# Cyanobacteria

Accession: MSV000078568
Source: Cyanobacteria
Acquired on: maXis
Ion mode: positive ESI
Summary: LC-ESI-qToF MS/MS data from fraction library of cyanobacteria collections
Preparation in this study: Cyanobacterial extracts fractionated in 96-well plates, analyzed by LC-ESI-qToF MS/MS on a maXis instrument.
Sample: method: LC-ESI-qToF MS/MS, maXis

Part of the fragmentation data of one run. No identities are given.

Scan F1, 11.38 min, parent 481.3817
158.9572 14
158.9748 15
189.1701 14
209.0447 19
223.1053 14
256.2650 16
281.0409 14
305.1533 12
314.0879 15
326.8928 15
337.2625 13
342.2651 21
395.3877 16
416.9801 16
418.1592 12
438.4005 15
440.3983 12
441.2968 100
442.3014 48
443.3049 20
443.3506 14
446.7470 14

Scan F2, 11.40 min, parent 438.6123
135.0060 83
171.0103 60
185.8973 100
186.2203 63
187.0630 68
211.0023 69
224.0540 65
235.0597 62
242.2837 69
254.8840 62
273.1675 78
279.7443 74
297.6775 86
300.9753 62
304.9824 69
371.1564 89
389.1684 62
395.3316 68
434.1896 77
436.2526 62
436.3517 69
436.4686 69

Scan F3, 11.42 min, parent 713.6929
108.0792 25
215.1386 22
217.1541 24
227.9490 24
237.1362 29
238.9505 27
250.8788 22
265.9585 21
271.0781 25
284.0075 25
297.2115 22
362.9204 34
371.1656 25
378.9029 29
430.9132 44
485.7848 22
489.5020 23
491.9747 25
513.3344 31
711.4314 100
711.5698 31
711.7905 23

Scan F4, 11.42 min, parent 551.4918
108.0813 46
122.0958 75
150.1715 47
158.9598 84
222.1109 48
226.9516 67
265.9585 88
268.2934 42
276.1293 50
287.1514 52
295.3005 45
345.9007 49
368.9495 44
441.8068 55
464.5208 81
469.1983 64
481.2609 100
482.2346 42
486.4384 46
507.3991 52
549.3339 61
549.4750 51

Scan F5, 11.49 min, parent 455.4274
127.1050 32
185.1277 32
202.9871 29
251.1966 29
290.1051 31
301.2170 34
307.2173 29
317.1627 44
317.2229 33
320.8577 32
330.2681 41
333.1418 36
341.2235 30
388.9503 32
413.2659 78
413.3873 31
437.3921 36
441.3333 31
452.5147 100
453.1869 29
453.2496 31
453.5264 48

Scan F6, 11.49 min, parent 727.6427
129.9835 45
158.9634 36
200.9511 46
216.9251 75
226.9481 69
252.8752 57
320.8673 63
388.8478 54
392.9654 46
427.1494 36
469.3394 37
469.9518 39
480.2170 51
485.8012 39
524.8107 38
524.8456 55
592.8064 45
685.4333 98
686.4468 100
713.5400 39
724.4835 39
725.4356 49

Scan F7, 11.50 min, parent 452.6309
181.8905 60
205.0817 44
216.9396 45
228.2731 48
239.1468 36
250.9980 34
315.1602 41
329.1300 48
362.9272 38
385.0852 47
387.1848 49
393.2060 59
412.1503 34
413.2538 41
414.2646 31
446.0483 51
449.3586 73
449.4502 39
450.2181 33
450.3721 100
450.9785 37

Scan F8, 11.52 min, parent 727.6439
150.1271 26
208.1418 27
226.9565 85
265.9576 30
285.0739 36
311.2899 25
338.1428 34
413.2615 25
483.3654 26
501.2802 28
507.1330 27
521.3956 29
601.4294 27
665.2739 30
685.4413 100
686.4408 38
686.9615 26
723.4572 25
723.5176 34
724.5195 29
725.3942 45
725.5272 37

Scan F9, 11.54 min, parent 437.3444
112.9585 31
158.9616 31
165.0125 38
177.1157 45
188.9915 32
242.2920 32
320.8553 41
321.8566 31
368.9592 34
369.1885 40
371.1640 26
371.7391 33
383.9216 43
399.1775 32
421.3412 34
422.4529 39
434.2891 100
434.3545 33
435.0348 39
435.1928 33
435.2353 61
435.3414 31

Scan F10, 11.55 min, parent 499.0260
90.9753 9
122.0986 10
158.9628 20
175.0142 9
188.0654 8
199.1411 9
226.9507 100
252.8797 8
265.9721 9
294.9313 16
320.8686 8
362.9258 12
372.0921 8
430.9139 10
455.3207 11
457.3326 8
458.3597 8
458.9507 11
496.3008 9
497.2407 16
497.3022 8
497.3340 20

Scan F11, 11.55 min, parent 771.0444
158.9631 48
197.9692 11
219.2074 10
226.9515 100
291.2069 11
294.1104 10
294.9421 12
297.0215 11
301.2129 12
362.9204 14
430.9141 25
498.9023 35
523.3458 11
566.8834 19
634.8682 25
701.3878 22
702.8705 11
703.4017 11
768.4517 11
768.6374 11
769.4471 11
769.5035 13

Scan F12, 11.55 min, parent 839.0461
158.9640 27
165.1340 11
226.9509 100
265.9520 15
362.9252 24
364.1631 11
368.9592 9
430.9103 14
431.9161 9
498.8943 23
554.8591 10
566.8880 24
590.3643 9
634.8610 13
699.4916 9
702.8596 43
703.8673 11
741.8825 9
771.4857 14
771.8174 10
773.4904 12
785.5767 9

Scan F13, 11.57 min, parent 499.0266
140.1353 7
158.9660 16
169.1263 7
197.9862 8
226.9522 100
227.9543 6
257.1952 6
294.9335 14
362.9249 21
363.9235 7
417.4178 6
430.9273 6
434.2887 7
455.3236 18
456.1478 6
456.3313 7
457.2831 7
463.2936 7
495.5764 10
497.2555 6
497.2715 10
497.4829 11

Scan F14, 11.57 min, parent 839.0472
135.0012 9
142.9404 9
158.9643 22
226.9502 100
227.9566 12
243.9365 10
337.1337 10
362.9239 25
408.9649 9
430.9163 27
447.9072 9
474.8207 10
498.8926 16
537.9094 8
566.8895 44
569.9116 8
634.8693 12
702.8663 32
771.4046 10
771.4901 13
774.7184 9
836.7782 8

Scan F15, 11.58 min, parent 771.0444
129.9856 7
158.9641 30
216.9276 7
219.1341 9
226.9529 100
227.0030 7
264.1306 8
271.1616 7
294.9383 7
362.9215 33
401.9330 10
430.9175 39
469.9373 8
498.9051 19
500.9300 7
523.2537 8
551.2334 7
566.8847 10
574.2757 8
634.8795 13
707.5354 7
769.4916 9

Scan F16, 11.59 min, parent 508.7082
108.0789 31
155.0700 34
158.9695 29
244.8482 30
255.2781 30
257.3040 33
266.9225 29
270.3103 31
295.1904 30
417.7517 31
421.1789 28
424.8128 29
437.2590 29
438.2356 47
441.3044 99
442.3047 49
451.9340 30
469.3284 100
505.5272 28
506.3542 28
506.5378 58
507.0036 31

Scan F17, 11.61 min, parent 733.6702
158.9612 24
189.0848 15
204.0741 16
216.9189 17
226.9502 100
265.9755 15
279.0888 27
335.2184 15
409.2005 17
413.0471 14
427.2148 15
430.9110 46
434.9109 15
488.8755 15
627.3651 18
695.2994 14
698.5064 18
700.5160 15
730.3798 20
730.5201 23
730.8114 18
731.5353 21

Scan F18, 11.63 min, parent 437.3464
140.0666 56
149.0293 67
156.1467 90
165.0188 73
184.8846 65
232.9800 60
252.8826 75
253.1327 63
253.1580 57
269.1040 67
300.9674 67
301.7653 84
320.8765 59
371.1628 100
375.2457 70
387.1913 62
419.2767 59
434.2998 71
435.2165 79
435.2808 70
435.3166 75
435.3580 70

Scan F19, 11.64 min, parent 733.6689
158.9647 32
216.9212 17
226.9512 100
226.9845 15
249.1062 16
251.0981 19
279.0856 28
280.0963 17
291.2134 18
353.1749 18
354.8933 15
362.9243 33
430.9176 77
506.2719 15
566.8969 20
621.3729 38
673.4611 18
698.5071 28
710.6863 16
731.4113 19
731.4788 27
731.5325 22

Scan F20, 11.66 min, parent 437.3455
107.9626 52
135.0030 55
158.9586 60
175.0426 61
182.1097 53
205.0893 62
214.2449 61
264.9580 53
288.3204 56
300.9638 58
303.9844 58
334.2378 60
340.7956 57
362.9215 60
371.8302 53
372.1756 56
397.0207 57
434.2841 64
434.3331 100
435.2574 55
435.3716 95
435.4052 56

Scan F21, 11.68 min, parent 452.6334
123.1184 81
154.0575 75
216.9238 69
245.9503 71
256.3141 79
284.9551 71
315.1057 83
329.1320 85
371.1605 56
385.2277 71
385.2902 83
386.9244 81
407.3754 71
411.3690 100
419.7446 77
449.3678 71
450.2413 67

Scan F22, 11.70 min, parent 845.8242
158.9670 52
165.0182 50
218.0680 47
226.9488 61
244.1062 41
279.0896 61
297.1005 70
362.9236 52
371.1854 43
391.2923 43
413.2644 42
447.8997 43
505.3306 43
524.8423 44
673.4645 51
725.2227 41
733.5144 56
785.5958 61
787.5936 54
842.6459 100
843.5012 82
844.0706 43

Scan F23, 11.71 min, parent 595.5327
122.0959 74
129.0746 62
150.1314 62
158.9609 55
186.0780 64
226.9437 88
227.9531 54
257.0981 54
268.2813 64
282.3132 55
294.9403 68
333.9464 62
393.1996 56
414.9071 54
455.9542 55
456.8128 57
458.2726 59
461.9217 57
510.5773 55
525.2886 100
528.1340 60
593.4398 65

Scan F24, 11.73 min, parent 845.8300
108.0823 42
226.9541 100
227.9529 50
233.0811 36
235.1049 66
236.1086 36
279.0841 61
302.2137 39
305.1812 38
362.9310 57
363.9146 36
430.9081 45
440.9500 40
646.4017 42
733.4775 88
734.6619 39
763.5012 39
785.5978 54
808.0387 36
841.9440 50
842.6436 65
843.6013 53

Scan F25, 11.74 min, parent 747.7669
101.0594 10
144.0908 11
218.9178 10
226.9520 10
270.9774 14
338.2286 10
343.1350 11
362.9290 13
515.4261 10
515.8328 11
515.8915 10
637.4586 11
683.4614 10
709.3783 100
710.3848 24
711.3741 17
712.3910 14
744.8399 11
745.4379 19
745.5456 16
745.6724 11
745.8425 10

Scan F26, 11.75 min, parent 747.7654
107.9662 10
156.9473 11
200.9491 12
226.9500 29
265.9602 11
379.9136 12
401.1924 11
420.8847 11
447.1581 11
606.8377 11
618.4257 10
635.4531 13
651.8644 16
693.3484 12
709.3838 100
710.3802 41
711.3843 36
744.4167 12
744.8411 16
745.4178 10
745.5646 14
745.8311 26

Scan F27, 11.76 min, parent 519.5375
107.9662 61
158.9639 74
203.9188 81
226.9565 52
261.1970 56
270.3177 92
279.2192 58
308.9290 52
317.9182 75
351.1338 64
405.8287 65
417.2393 78
425.3705 55
445.7875 57
453.1895 60
455.3025 97
464.3350 55
471.1815 60
479.3206 56
498.9351 73
517.3658 92
517.4571 100

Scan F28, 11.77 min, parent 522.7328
107.0747 47
108.0839 45
130.1567 44
183.1141 42
226.9630 66
240.2684 47
265.9612 42
270.3188 78
274.1617 45
282.3107 47
320.8587 44
368.9557 42
388.8390 73
440.1711 43
455.3139 100
481.3462 57
485.3089 42
519.3975 49
519.5627 42
520.3385 56
520.5259 55
520.5816 43

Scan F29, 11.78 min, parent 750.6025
153.1293 6
226.9500 13
311.9188 4
385.1705 5
454.2751 6
636.4437 6
683.4319 6
690.4917 5
693.3502 10
694.3567 5
709.3818 100
710.3833 34
711.3779 56
712.3759 23
713.3827 9
746.8237 5
746.8466 5
746.8607 7
747.5798 11
747.8442 8
748.5763 13
748.8524 6

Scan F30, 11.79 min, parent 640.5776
95.0482 49
122.0986 43
158.9676 37
165.0148 47
202.0871 37
216.9429 39
226.9522 37
255.2655 41
255.2973 39
265.9641 100
310.3114 39
337.1264 39
362.9283 74
383.2244 43
432.9210 69
567.3103 38
567.8554 40
570.3094 38
636.9835 43
637.4056 40
638.4214 39
640.5742 65

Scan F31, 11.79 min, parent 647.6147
156.1305 45
158.9124 45
158.9601 69
175.9561 46
211.0641 83
220.0310 48
226.9506 84
229.0719 50
229.1129 53
242.9330 48
243.9433 78
252.2607 46
277.1281 45
286.1502 55
469.9247 53
510.3229 47
535.3217 61
562.3640 59
566.8886 49
587.4240 100
644.7253 57
645.4914 80

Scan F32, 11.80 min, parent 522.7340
106.0664 45
108.0800 47
156.0737 46
181.9533 73
188.1023 59
189.1708 53
204.9175 44
226.9546 51
270.3154 96
332.1590 48
370.0352 46
388.8513 54
397.2292 49
455.1885 53
455.3090 58
483.3582 93
486.8103 65
518.3201 51
519.3463 48
520.3145 47
520.5386 100
520.5690 80

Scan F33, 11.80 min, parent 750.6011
158.9674 7
211.0842 5
226.9517 5
505.3203 4
653.3061 6
655.3218 5
656.3480 5
685.4391 5
693.3545 6
694.3561 6
695.3482 6
709.3817 100
710.3824 35
711.3802 53
712.3862 26
713.3810 5
747.5150 5
747.5756 12
747.6289 5
747.8482 5
748.4761 6
748.5829 8

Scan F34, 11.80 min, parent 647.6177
130.1638 41
147.0454 37
149.0611 63
167.0766 35
193.0475 50
226.9526 87
276.0732 36
278.1898 36
304.1692 54
430.9082 36
475.3091 54
476.3052 35
510.4231 38
532.8483 40
535.3292 100
566.8711 36
588.4548 49
609.5159 48
612.3453 35
644.5825 49
645.3978 35
645.4752 79

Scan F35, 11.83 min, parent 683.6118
111.0457 52
158.9612 82
189.1680 42
203.0703 45
214.1566 65
223.0731 62
226.9495 65
243.1117 43
243.9345 44
257.1024 45
297.2699 41
310.9223 55
315.1078 41
379.9280 59
408.1049 45
430.9247 41
448.9274 42
463.2940 41
546.9394 44
613.3364 100
636.4980 46
681.3755 42

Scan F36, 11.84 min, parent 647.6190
158.9649 24
226.9500 79
227.1148 17
284.3091 19
335.2161 18
379.9262 22
405.1832 18
423.2000 38
430.9146 39
447.9129 28
461.2545 27
535.3265 100
536.3331 66
577.5316 17
591.3884 30
644.2866 18
644.3472 21
644.5990 30
645.3719 39
645.4878 17
645.5448 25
645.5946 43

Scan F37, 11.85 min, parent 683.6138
155.0684 58
158.9641 82
217.0839 58
226.9512 61
230.9329 56
254.0529 65
268.9748 86
283.2700 79
311.2927 100
312.9250 62
329.2458 61
378.9058 68
388.8425 65
406.9316 63
408.2773 62
537.2889 66
613.3370 61
614.3418 58
642.4597 77
651.4172 73
681.4314 97
682.0824 99

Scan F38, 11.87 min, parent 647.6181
130.1616 12
167.0741 21
226.9531 13
279.1531 15
365.1864 15
379.9290 12
405.1922 15
423.1998 41
425.2057 14
439.4130 13
447.9066 21
535.3273 100
536.3361 38
538.3485 19
591.3889 19
609.5125 15
638.0102 14
644.4810 13
644.5964 24
645.3699 22
645.4385 21
645.6016 35

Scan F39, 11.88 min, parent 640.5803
181.0481 80
207.0626 46
217.0901 57
226.9581 47
235.1431 50
243.9440 70
265.9778 45
283.2607 66
303.1456 53
309.1375 100
327.1528 46
362.9240 43
371.1626 82
404.9439 50
439.2714 50
528.8967 47
569.3215 66
597.8777 45
618.4167 50
633.6002 58
638.9554 50
640.5805 66

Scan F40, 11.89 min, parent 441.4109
158.9536 40
210.2157 55
216.7509 38
227.0170 42
241.1158 41
275.1032 42
286.3204 46
315.1651 54
359.0353 41
371.1628 43
372.1805 36
379.0201 39
399.2200 38
425.3233 52
438.2427 61
438.4958 100
438.9933 48
439.2418 46
439.3311 26
439.3664 41
439.4061 36
439.5110 34

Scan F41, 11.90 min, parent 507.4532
112.0465 60
173.0790 48
229.0812 58
282.2711 50
288.1582 51
300.9703 51
315.1762 46
335.1514 46
389.1899 44
422.2308 56
437.2412 100
439.1476 50
441.3065 74
442.3066 62
462.0120 50
464.8819 44
469.3234 84
469.3801 50
470.3289 54
504.4504 96
505.1673 49
505.5213 51

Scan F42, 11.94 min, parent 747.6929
122.0965 3
205.0880 4
226.9491 6
233.0795 3
251.0920 15
269.1049 3
317.1689 5
463.2345 3
575.3501 6
687.4780 5
689.5108 3
693.3485 7
694.3495 4
695.3540 3
709.3801 100
710.3850 67
711.3792 38
712.3801 5
744.5295 3
745.5258 5
745.5667 5
745.8263 4

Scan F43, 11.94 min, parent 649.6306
129.9886 18
167.0692 24
177.0543 17
195.0724 28
213.0742 79
217.1172 20
226.9516 33
311.0990 20
355.9353 17
362.9271 22
377.3407 18
378.9116 17
423.2048 23
430.9098 24
438.3015 17
447.9053 19
477.3210 21
535.3308 36
589.4510 31
647.4457 100
647.5359 18
647.5531 24

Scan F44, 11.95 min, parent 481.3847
122.0939 16
137.1359 14
147.0800 20
226.9548 14
242.9389 21
265.1458 17
266.0895 16
287.2706 15
311.1937 20
323.1062 17
342.1963 16
344.9661 24
413.2677 15
415.1953 15
434.1168 15
441.2950 100
441.3560 14
441.9874 15
442.2950 19
442.3288 16
459.3215 15
479.2348 17

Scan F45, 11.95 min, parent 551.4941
122.1005 34
143.0420 43
171.0614 40
217.1055 32
226.9492 60
265.9662 45
297.2401 36
312.3355 35
401.9319 36
425.2042 34
436.4789 43
466.2342 36
468.9835 34
481.2597 58
493.5633 35
503.2429 50
504.2564 41
508.5530 100
523.5536 36
548.3782 51
548.5574 33
549.3849 74

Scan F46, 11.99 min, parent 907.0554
158.9631 10
162.0142 7
226.9516 100
265.9649 9
292.9720 7
294.9403 15
337.1371 7
362.9268 35
413.9288 9
430.9158 12
437.0044 8
498.9001 24
566.8917 18
634.8844 28
702.8665 31
770.8487 20
771.4905 8
771.8552 8
838.8432 7
903.5631 37
905.0181 7
905.2347 7

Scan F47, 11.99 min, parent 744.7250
129.9855 12
189.0941 10
205.0869 10
223.1045 19
226.9482 13
227.9571 10
233.0815 17
251.0929 57
269.1042 33
308.1523 18
472.9200 11
515.3376 12
572.3958 13
575.3579 20
627.4834 10
630.3968 10
635.3767 11
684.5120 16
687.4804 10
688.4866 17
709.3812 100
742.5217 23

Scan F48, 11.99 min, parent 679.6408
147.0853 15
149.0975 15
158.9622 21
200.1055 15
226.9518 20
299.9883 18
341.0171 20
375.2556 27
406.9431 14
430.9197 16
447.8943 20
455.2162 100
456.2145 32
496.2924 15
526.2816 15
567.3419 33
568.3528 26
613.3345 42
614.3430 15
676.5469 20
677.4503 20
677.4915 35

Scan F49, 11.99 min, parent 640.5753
90.9754 35
137.0572 40
150.1294 48
158.9652 50
211.0597 35
214.0184 38
216.9304 34
226.9482 100
242.9274 68
300.9679 42
301.1488 34
311.2896 58
334.9559 35
337.9596 41
399.1856 34
429.2238 34
453.3174 38
569.3075 55
637.3464 39
637.3969 52
638.4490 46
640.5742 53

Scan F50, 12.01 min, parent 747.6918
187.0739 5
205.0818 4
226.9544 5
233.0805 3
251.0895 14
252.0958 3
269.1023 7
270.1066 3
403.2060 3
515.3256 4
575.3563 4
653.3085 5
687.4816 10
688.4839 7
693.3539 5
695.3479 3
709.3798 100
710.3837 51
711.3792 43
712.3834 5
744.5405 12
745.5454 10

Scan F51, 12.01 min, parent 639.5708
108.0805 69
135.0053 50
173.1551 50
197.9771 45
211.1256 55
226.9503 77
228.9549 48
255.2419 45
265.9601 47
283.2636 88
303.1422 53
311.2909 50
364.9419 47
393.8911 45
428.2050 52
530.4375 48
569.3038 100
570.3241 54
608.3812 53
636.6044 59
637.4152 77
637.4923 62

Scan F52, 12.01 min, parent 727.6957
90.9793 26
119.0841 100
141.1660 26
226.9528 60
229.1236 26
243.9481 28
293.1687 39
397.7546 26
414.3204 27
427.1680 24
447.9141 25
514.8087 28
643.4321 31
680.6841 25
681.4641 25
685.4325 62
687.4460 31
688.4304 25
720.1212 28
724.8114 33
725.0385 34
726.0468 30

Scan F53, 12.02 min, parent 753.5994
226.9489 8
233.0830 3
268.3176 3
376.2750 4
442.2974 3
447.8999 4
523.2536 4
647.0661 3
689.4906 5
693.3453 9
694.3498 8
695.3517 9
709.3823 100
709.5209 4
710.3866 66
711.3792 79
712.3870 39
713.3902 11
749.5146 6
750.4088 5
750.5085 3
751.5187 4

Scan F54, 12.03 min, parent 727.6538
119.0808 51
158.9602 41
222.1655 45
226.9505 55
250.1461 59
253.8924 44
270.9867 45
293.1765 44
294.1436 47
298.9198 41
327.2142 40
354.2293 38
391.2808 44
399.2119 42
456.8471 37
461.1483 42
499.2841 47
685.4343 100
686.4495 42
687.4498 39
691.4714 38
725.4244 59

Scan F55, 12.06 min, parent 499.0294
98.0988 8
127.0321 7
158.9642 13
173.0889 8
189.0887 7
197.9763 7
226.9518 100
227.2021 11
294.9355 10
305.1569 7
362.9206 16
455.3183 9
456.3284 13
457.2813 8
458.9380 8
496.1795 8
496.3081 8
496.3657 7
496.8446 9
497.2777 9
497.3176 8
497.3702 8

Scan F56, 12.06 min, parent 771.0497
108.0829 17
158.9657 50
175.1209 8
226.9524 100
325.0751 8
362.9280 15
363.9329 11
413.2622 8
430.9126 59
498.8972 34
499.9050 9
500.9867 8
560.8801 9
566.8884 38
623.4417 9
634.8799 15
639.4785 8
663.4078 10
702.8483 9
703.8826 8
728.8744 9
768.6051 12

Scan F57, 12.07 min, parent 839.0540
124.1001 9
158.9623 22
173.0784 9
226.9525 100
227.9558 10
294.9370 11
300.9830 15
314.9985 9
362.9250 13
366.2292 8
413.2177 8
430.9206 33
467.2083 10
469.9353 8
498.9047 28
517.9171 9
537.9033 9
566.8933 58
634.8739 27
702.8627 17
770.8514 9
782.5796 9

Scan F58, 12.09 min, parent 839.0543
98.0812 9
158.9651 28
173.0786 15
207.1369 8
216.9204 9
226.9528 100
232.1264 9
265.9980 8
305.2339 8
328.1553 8
346.1694 14
362.9233 19
430.9145 29
565.4848 9
566.8847 34
567.8941 12
634.8796 18
702.8673 32
770.8499 11
771.4822 13
782.5656 17
785.5862 9

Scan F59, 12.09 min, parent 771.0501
150.1276 9
150.1456 10
158.9647 16
198.0298 11
209.0341 11
217.1080 18
226.9515 100
227.9597 10
265.9643 12
271.1042 10
310.9685 9
362.9309 48
430.9111 56
498.8990 23
566.8849 31
566.9857 12
567.8989 11
608.8702 10
634.8724 24
702.8692 27
767.6176 12
768.6135 9

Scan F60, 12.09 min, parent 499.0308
76.8992 5
151.1151 5
158.9626 19
226.9513 100
227.0027 7
227.9537 7
261.1301 11
265.9663 6
283.2910 6
328.1825 5
362.9224 18
388.8570 6
414.9553 6
455.3141 9
456.3255 6
458.9368 10
466.3148 6
495.8346 5
496.5476 8
497.2814 11
497.3141 12
497.3687 9

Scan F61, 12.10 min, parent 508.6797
135.0026 60
210.1258 51
248.2016 68
254.2884 55
256.2589 70
256.3008 55
257.2664 55
259.1180 51
269.3151 60
270.3109 79
284.2938 84
318.7924 64
384.2433 55
413.1900 55
439.2493 52
441.2941 100
453.7809 52
460.2270 51
469.3277 86
469.9655 56
471.7875 51
505.3254 61

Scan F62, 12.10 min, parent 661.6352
122.0961 18
151.0753 47
179.0681 21
197.0796 19
207.0667 27
225.0768 53
226.0856 22
226.9515 53
304.1613 22
307.0742 22
325.0897 21
369.9792 20
430.9158 26
437.2156 46
524.8309 22
549.3425 100
550.3408 32
551.3470 19
593.8387 19
596.3967 21
658.3647 31
659.5435 23

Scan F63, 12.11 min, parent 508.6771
116.1054 40
147.0848 48
165.1641 56
226.2621 52
254.2857 44
256.2602 100
258.2673 44
263.2700 41
276.1503 46
332.2182 46
340.3401 62
342.1926 43
371.1628 72
424.2775 51
440.1488 65
460.3717 39
466.4962 45
469.3315 42
487.3874 45
492.3990 41
506.4723 72
506.5529 71
